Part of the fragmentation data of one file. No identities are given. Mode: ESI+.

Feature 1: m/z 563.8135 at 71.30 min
104.1072 <100> 563.8141 <14> 533.7739 <8> 526.3273 <7> 534.2765 <6> 479.1811 <5> 343.1931 <4> 105.1102 <4> 240.0977 <4> 527.3315 <3> 86.0963 <3>

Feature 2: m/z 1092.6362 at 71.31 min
544.3390 <100> 104.1071 <76> 566.3228 <59> 545.3457 <29> 105.1101 <22> 546.3505 <22> 520.3423 <16> 567.3251 <16> 542.3101 <15> 1088.9501 <13> 548.3513 <13> 1064.6654 <12> 1090.6991 <12> 549.3529 <11>

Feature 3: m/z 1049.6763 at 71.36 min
567.3231 <100> 566.3218 <94> 547.3432 <21> 545.3434 <21> 544.3382 <21> 546.3461 <19> 568.3158 <8> 548.3493 <6> 184.0711 <6> 1009.1127 <6> 104.1056 <5> 520.3307 <4> 86.0972 <4> 507.2482 <4>

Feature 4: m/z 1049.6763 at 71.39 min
566.3198 <100> 567.3221 <85> 544.3370 <34> 104.1064 <15> 545.3405 <11> 520.3306 <8> 547.3466 <7> 72.0821 <6> 1042.5259 <6> 568.3303 <5> 548.2681 <5> 548.3464 <5> 524.2768 <4> 185.0755 <4>

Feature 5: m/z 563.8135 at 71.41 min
104.1070 <100> 563.8134 <16> 184.0725 <10> 130.0862 <8> 223.0188 <6> 534.2826 <6> 105.1109 <4> 337.2702 <4> 526.3275 <4> 86.0963 <3> 527.3272 <3> 343.1926 <3> 335.2775 <3> 550.3342 <3>

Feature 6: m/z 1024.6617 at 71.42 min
542.3195 <100> 524.2728 <76> 590.3182 <36> 104.1070 <19> 543.3218 <13> 522.3455 <12> 521.3438 <12> 566.3232 <11> 523.3472 <8> 520.3345 <7> 949.4359 <5> 1015.1342 <5> 567.3205 <5> 591.3270 <4>

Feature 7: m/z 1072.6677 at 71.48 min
590.3177 <100> 591.3214 <20> 542.3176 <16> 104.1067 <15> 548.2723 <9> 1072.6552 <8> 571.3488 <8> 518.3169 <7> 566.3178 <7> 531.2429 <6> 1047.8230 <5> 1045.1166 <5> 1070.5767 <5> 569.3396 <4>

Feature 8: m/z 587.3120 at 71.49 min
104.1066 <100> 587.3105 <22> 558.2770 <14> 550.3265 <14> 86.0976 <9> 184.0713 <8> 503.1791 <8> 550.2537 <5> 519.3212 <5> 547.2111 <5> 60.0796 <5> 557.7728 <5> 551.3301 <4> 367.1917 <4>

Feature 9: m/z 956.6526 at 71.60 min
518.3209 <100> 519.3245 <14> 496.2965 <9> 159.0885 <7> 913.4506 <6> 459.2415 <5> 588.2628 <5> 440.2070 <4> 520.3237 <4> 907.4680 <4> 497.3386 <3> 542.3159 <3> 518.6782 <3> 518.7700 <2>

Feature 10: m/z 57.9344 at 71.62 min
42.0349 <100> 57.9351 <92> 43.0418 <31>

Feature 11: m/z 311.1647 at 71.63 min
309.1503 <100> 177.9269 <53> 237.9894 <48> 110.9900 <46> 252.9531 <46> 155.9903 <36> 267.0992 <34> 146.9859 <32> 70.0674 <29> 165.0356 <26> 311.1618 <26> 250.0623 <24> 69.0693 <20> 154.9782 <20>

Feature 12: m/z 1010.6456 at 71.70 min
1010.6469 <100> 518.3204 <21> 762.9762 <8> 104.1072 <7> 496.3376 <6> 530.3190 <6> 515.3069 <5> 519.3241 <4> 763.4905 <4> 508.3362 <4> 1006.4131 <4> 1005.5669 <4> 940.6292 <4> 184.0717 <3>

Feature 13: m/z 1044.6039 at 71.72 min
518.3193 <100> 519.3229 <48> 104.1076 <27> 882.9070 <8> 990.3832 <8> 566.3138 <8> 146.9806 <6> 1039.8356 <6> 1035.5416 <6> 520.3288 <6> 673.2361 <6> 998.5428 <5> 531.2433 <5> 955.3221 <5>

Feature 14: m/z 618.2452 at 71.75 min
618.2471 <100> 305.9793 <91> 515.1465 <11> 104.1064 <11> 431.6674 <9> 184.0733 <6> 458.1422 <6> 229.9624 <6> 191.1199 <6> 80.9484 <5> 278.0754 <5> 400.1643 <5> 588.2534 <4> 346.0034 <4>

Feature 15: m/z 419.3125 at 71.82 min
419.3099 <100> 373.3036 <43> 355.2872 <38> 57.0696 <35> 93.9728 <29> 417.1656 <29> 166.1289 <29> 71.0855 <28> 289.2113 <28> 109.1007 <26> 67.0551 <25> 184.0854 <25> 401.3018 <24> 278.8093 <24>

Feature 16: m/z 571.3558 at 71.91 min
184.0724 <100> 571.3564 <24> 185.0764 <20> 104.1067 <7> 125.0011 <3> 86.0954 <3> 186.0774 <2> 114.0908 <2> 210.0275 <2> 139.0342 <2>

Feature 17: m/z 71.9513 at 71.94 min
71.9522 <100> 44.0503 <79> 56.0499 <67> 41.0394 <43> 42.0350 <36> 57.0566 <34> 54.0356 <23> 41.0263 <18> 44.0136 <18> 55.9331 <15> 55.0550 <13> 55.9566 <13> 44.1447 <6> 44.2451 <4>

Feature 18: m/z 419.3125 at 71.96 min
419.3139 <100> 373.3053 <29> 401.2972 <28> 43.0192 <27> 225.1590 <26> 181.0986 <26> 95.0871 <25> 199.1500 <21> 85.0637 <20> 169.0984 <19> 369.7955 <18> 255.0446 <17> 237.1846 <17> 383.2906 <17>

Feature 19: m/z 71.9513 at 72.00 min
71.9515 <100> 57.0577 <23> 70.0649 <20> 44.0498 <19> 55.9347 <10> 54.0406 <9> 55.9574 <5> 40.3218 <2> 56.0491 <2> 40.0573 <1> 57.0846 <1>

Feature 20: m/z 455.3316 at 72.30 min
288.1656 <100> 285.2193 <61> 151.1089 <60> 95.0858 <58> 289.2152 <57> 405.2339 <56> 277.2160 <52> 419.3133 <49> 113.0952 <46> 184.0707 <43> 437.3241 <42> 85.0999 <42> 203.1791 <42> 153.0926 <41>

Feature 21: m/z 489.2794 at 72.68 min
98.9847 <100> 427.3038 <85> 431.3244 <82> 377.2693 <65> 313.2500 <61> 471.1612 <33> 313.8109 <31>

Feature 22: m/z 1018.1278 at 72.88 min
991.6678 <100> 496.3376 <81> 104.1068 <68> 992.6716 <38> 1018.1329 <37> 184.0731 <18> 497.3399 <12> 478.3274 <6> 653.3631 <4> 993.6685 <4> 599.4323 <4> 479.3285 <3> 519.3195 <3> 999.6564 <3>

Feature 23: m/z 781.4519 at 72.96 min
518.3208 <100> 104.1069 <74> 519.3229 <20> 459.2471 <17> 653.3572 <7> 86.0957 <5> 460.2534 <4> 550.2577 <4> 781.4541 <4> 673.2523 <3> 498.3415 <3> 45.0334 <3> 497.3401 <3> 496.3444 <3>

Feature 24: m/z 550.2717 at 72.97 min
507.2475 <100> 494.2328 <28> 489.2364 <16> 104.1062 <16> 145.9944 <10> 508.2445 <9> 387.2867 <5> 427.2767 <5> 491.1688 <5> 320.2214 <5> 86.0960 <5> 129.0712 <5> 104.0876 <4> 173.1322 <4>

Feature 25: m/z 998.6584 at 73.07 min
518.3219 <100> 519.3208 <33> 544.3321 <13> 545.3337 <11> 104.1062 <9> 998.6528 <6> 520.3213 <4> 939.0175 <4> 496.3323 <4> 584.3489 <2>

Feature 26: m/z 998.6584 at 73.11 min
518.3193 <100> 519.3212 <42> 544.3353 <36> 545.3300 <8> 104.1058 <7> 998.6556 <6> 520.3301 <5> 496.3383 <4> 981.1483 <4> 755.9749 <4> 534.2917 <3> 480.3300 <2> 606.7585 <2>

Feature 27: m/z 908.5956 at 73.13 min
544.3362 <100> 518.3159 <30> 104.1071 <11> 545.3394 <8> 519.3210 <6> 301.3051 <5> 146.9786 <5> 842.1284 <3> 496.3300 <3> 692.7612 <3> 544.2545 <3> 486.2560 <3> 546.3348 <3> 827.4966 <2>

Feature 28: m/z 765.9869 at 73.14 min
518.3198 <100> 104.1070 <48> 519.3198 <17> 459.2487 <16> 86.0956 <3> 133.0846 <2> 496.3397 <2> 185.0731 <2> 121.0654 <2>

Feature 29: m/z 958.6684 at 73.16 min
518.3204 <100> 519.3239 <18> 520.3246 <12> 544.3373 <11> 104.1077 <9> 480.3063 <4> 459.2418 <4> 933.7394 <3> 339.2947 <3> 530.3251 <2>

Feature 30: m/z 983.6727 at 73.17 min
544.3365 <100> 545.3387 <78> 519.3229 <24> 518.3175 <22> 486.2627 <6> 104.1073 <6> 956.9131 <3> 546.3433 <3> 266.2545 <3> 502.2859 <3> 496.3393 <3> 983.6686 <3>

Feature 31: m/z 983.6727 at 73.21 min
544.3354 <100> 545.3384 <82> 519.3243 <42> 518.3192 <34> 546.3475 <9> 104.1080 <6> 504.3147 <5> 520.3214 <3> 486.2594 <3> 965.4892 <3> 502.2816 <3> 457.2931 <2> 57.0693 <2> 965.6339 <2>

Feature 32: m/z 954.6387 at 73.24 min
518.3188 <100> 519.3235 <13> 544.3323 <11> 104.1072 <7> 520.3251 <3> 889.4014 <2> 86.0966 <2>

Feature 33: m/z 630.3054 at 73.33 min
630.3063 <100> 104.1071 <96> 584.3026 <82> 345.2070 <26> 585.2999 <20> 528.2747 <18> 324.1239 <16> 155.0082 <13> 440.1359 <12> 325.0320 <11> 184.0726 <11> 532.2047 <10> 462.1364 <10> 385.2913 <9>

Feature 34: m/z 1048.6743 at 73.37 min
568.3353 <100> 546.3509 <75> 569.3413 <14> 104.1057 <6> 544.3347 <5> 570.3465 <5> 518.3188 <4> 509.2650 <2> 566.3127 <2>

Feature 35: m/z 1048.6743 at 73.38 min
568.3353 <100> 546.3533 <48> 104.1066 <24> 569.3398 <11> 1020.6703 <5> 1029.3912 <5> 1034.7787 <5> 509.2535 <4> 544.3410 <4> 547.3582 <4> 1002.9468 <4> 998.9268 <3> 1034.1204 <3> 1048.6730 <3>

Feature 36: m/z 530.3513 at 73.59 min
307.1866 <100> 289.1760 <97> 530.3518 <61> 290.1786 <7> 104.1058 <7> 247.1651 <7> 265.1798 <4> 442.1125 <3> 162.1373 <3> 72.0790 <2> 123.0400 <2> 495.3511 <2> 498.2245 <2>

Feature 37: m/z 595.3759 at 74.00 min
184.0725 <100> 595.3784 <37> 185.0757 <31> 104.1072 <11> 536.2703 <6> 86.0952 <4> 273.1760 <3> 419.3370 <3> 550.2582 <3> 564.0915 <2> 282.0987 <2> 106.1083 <2> 185.0178 <2> 124.9980 <2>

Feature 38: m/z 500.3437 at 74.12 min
500.3407 <100> 194.1136 <31> 291.2292 <30> 111.0812 <29> 359.2532 <26> 476.1040 <18> 164.1155 <16> 457.2265 <15> 464.3411 <14> 276.0923 <13> 369.2758 <13> 331.1589 <13> 233.2212 <13> 188.0777 <12>

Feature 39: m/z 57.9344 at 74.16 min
57.9347 <100> 42.0346 <74> 43.0425 <37> 44.0498 <10>

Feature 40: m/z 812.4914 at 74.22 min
522.3531 <100> 104.1075 <89> 523.3546 <58> 184.0726 <18> 524.3580 <15> 504.3454 <12> 580.2615 <9> 812.4853 <8> 684.3654 <7> 185.0745 <5> 581.2672 <4> 682.3796 <4> 105.1117 <4> 550.8063 <4>

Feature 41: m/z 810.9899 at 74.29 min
104.1070 <100> 522.3553 <85> 523.3582 <28> 184.0724 <19> 504.3419 <11> 105.1107 <8> 524.3577 <6> 679.3725 <6> 681.3767 <5> 578.2734 <4> 505.3458 <4> 680.3815 <4> 577.2721 <3> 550.3024 <2>

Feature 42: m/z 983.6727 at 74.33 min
544.3349 <100> 545.3371 <73> 104.1076 <15> 518.3156 <5> 545.4020 <5> 546.3464 <5> 518.3521 <4> 519.3253 <3> 801.9979 <3> 485.2525 <3>

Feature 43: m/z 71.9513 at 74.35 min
71.9522 <100> 56.0491 <83> 44.0506 <59> 42.0343 <54> 55.9350 <22> 57.0539 <9> 57.4410 <4> 56.3487 <3>

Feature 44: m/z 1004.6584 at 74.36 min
544.3346 <100> 104.1070 <48> 992.3477 <13> 788.4274 <13> 976.6739 <10> 545.3370 <8> 522.3486 <7> 523.3482 <7> 632.2806 <6> 751.8214 <6> 505.3516 <5> 594.3489 <5> 485.2557 <5> 480.3126 <4>

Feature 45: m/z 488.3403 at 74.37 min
488.3416 <100> 471.3415 <22> 211.0904 <3> 470.3235 <3> 301.2116 <2> 425.3407 <2> 454.3107 <2> 264.1689 <2> 191.1409 <2> 426.3390 <2> 304.2138 <2> 424.2892 <1> 453.3138 <1> 115.0729 <1>

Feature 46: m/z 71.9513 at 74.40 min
71.9522 <100> 44.0505 <78> 55.9346 <45> 42.0341 <31> 54.0334 <24> 56.0490 <21> 57.0558 <13> 55.0534 <6> 50.9056 <4>

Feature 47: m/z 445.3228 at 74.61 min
445.3274 <100> 223.1684 <30> 107.0858 <28> 427.3154 <26> 391.2931 <25> 229.1910 <23> 401.3016 <23> 293.2228 <23> 57.0700 <22> 409.3063 <22> 69.0697 <21> 215.1412 <21> 109.1009 <20> 275.2045 <19>

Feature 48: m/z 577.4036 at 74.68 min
577.4040 <100> 104.1072 <16> 317.2085 <11> 375.2908 <7> 195.0283 <7> 337.2364 <6> 184.0709 <5> 148.1086 <5> 281.0509 <5> 521.2539 <5> 254.0061 <4> 61.0843 <4> 523.3817 <4> 545.3393 <4>

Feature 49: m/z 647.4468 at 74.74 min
647.4464 <100> 184.0746 <23> 339.2473 <10> 629.4007 <5> 319.2203 <5> 169.9431 <5> 322.0777 <4> 615.3720 <3> 331.1887 <3> 629.4415 <3> 470.2072 <3> 316.9496 <2> 630.3831 <2> 104.1035 <2>

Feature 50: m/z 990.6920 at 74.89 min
990.6912 <100> 532.3355 <39> 510.3536 <23> 104.1073 <22> 511.3571 <20> 480.3459 <14> 544.3361 <13> 522.3523 <11> 533.3362 <9> 60.0826 <8> 841.9269 <8> 502.3217 <8> 874.6710 <7> 129.1023 <6>

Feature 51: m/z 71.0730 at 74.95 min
56.0512 <100> 42.0342 <61> 41.0391 <54> 41.0266 <35>

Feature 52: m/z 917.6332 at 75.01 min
480.3418 <100> 544.3415 <16> 481.3482 <16> 104.1073 <11> 105.1105 <11> 789.4941 <10> 571.5834 <10> 774.8148 <7> 457.2353 <5> 519.3138 <5> 460.2716 <5> 908.8661 <5> 347.2018 <5> 438.2932 <4>

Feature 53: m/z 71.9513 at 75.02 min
42.0341 <100> 44.0495 <51> 43.0424 <35> 56.0501 <35> 71.9511 <33> 55.9568 <17> 41.0390 <10> 42.3588 <9> 41.1075 <4>

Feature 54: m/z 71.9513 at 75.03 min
56.0500 <100> 44.0500 <63> 55.9347 <29> 57.0553 <23> 71.9529 <22> 55.0540 <7>

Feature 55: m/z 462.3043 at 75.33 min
419.2522 <100> 401.2428 <19> 399.3250 <6> 420.2553 <6> 339.2866 <6> 99.0790 <4> 145.9985 <3> 119.0866 <3> 115.0396 <2> 111.1156 <2> 444.2790 <2>

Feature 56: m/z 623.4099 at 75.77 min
184.0728 <100> 623.4085 <68> 185.0746 <16> 139.1104 <6> 557.3699 <6> 186.0728 <6> 591.3885 <6> 569.4062 <5> 358.1126 <4> 463.0498 <4> 493.3587 <4> 458.3139 <3> 449.3220 <3> 587.4415 <3>

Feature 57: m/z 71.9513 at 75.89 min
71.9525 <100> 44.0496 <86> 56.0499 <74> 42.0343 <71> 41.0264 <68> 57.0581 <54> 40.0176 <9> 40.1054 <7> 40.3512 <6> 44.0753 <3> 40.1497 <2>

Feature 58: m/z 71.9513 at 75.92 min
71.9517 <100> 44.0502 <53> 56.0494 <16> 55.9344 <9> 55.9580 <7> 57.0554 <6> 70.0644 <6> 57.3739 <1>

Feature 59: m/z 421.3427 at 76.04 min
403.3203 <100> 385.3018 <90> 43.0543 <88> 403.3547 <87> 67.0554 <85> 375.3217 <76> 57.0699 <75> 69.0699 <67> 113.0961 <64> 81.0693 <62> 287.2328 <57> 123.1165 <57> 361.3089 <53> 175.1458 <52>

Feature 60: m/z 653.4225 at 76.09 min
184.0722 <100> 653.4187 <55> 185.0756 <17> 124.9993 <3> 86.0961 <2>

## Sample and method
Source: Homo sapiens
Acquired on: 6545 Q-TOF LC/MS
Study: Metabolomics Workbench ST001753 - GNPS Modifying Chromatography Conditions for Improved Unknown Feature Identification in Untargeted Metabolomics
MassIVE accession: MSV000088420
